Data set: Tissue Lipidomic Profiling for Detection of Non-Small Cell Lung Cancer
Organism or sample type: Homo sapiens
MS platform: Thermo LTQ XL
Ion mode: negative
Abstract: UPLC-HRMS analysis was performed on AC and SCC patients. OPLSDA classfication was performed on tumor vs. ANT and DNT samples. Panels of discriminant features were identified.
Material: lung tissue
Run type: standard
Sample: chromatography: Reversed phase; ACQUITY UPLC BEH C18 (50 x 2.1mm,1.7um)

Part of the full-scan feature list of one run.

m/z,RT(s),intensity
134.8935,798,4.0e4
607.0423,798,2.9e4
225.0614,798,2.6e4
173.0350,798,2.4e4
327.0714,799,4.4e4
163.0505,799,4.0e4
153.0296,799,3.4e4
206.0715,799,3.2e4
135.0440,799,3.2e4
250.0447,799,3.0e4
220.8771,799,2.9e4
183.0042,799,2.8e4
168.0560,799,2.5e4
503.0323,800,4.1e4
181.0057,800,3.1e4
216.9970,800,3.0e4
487.0263,800,2.9e4
135.9699,800,2.2e4
683.1220,801,5.9e4
139.0028,801,4.5e4
323.0601,801,4.1e4
162.8381,801,4.0e4
219.0515,801,3.8e4
471.9838,801,3.7e4
130.9914,801,3.4e4
650.9123,801,3.2e4
142.0499,801,3.1e4
265.0875,801,2.5e4
435.0763,803,4.4e4
200.0460,803,3.6e4
325.9558,803,3.5e4
161.8848,803,3.2e4
539.0565,803,2.9e4
207.9757,804,5.7e4
446.9063,804,4.7e4
255.0724,804,4.1e4
470.1524,804,3.9e4
212.9105,804,3.7e4
159.9782,804,3.5e4
218.9821,805,5.3e4
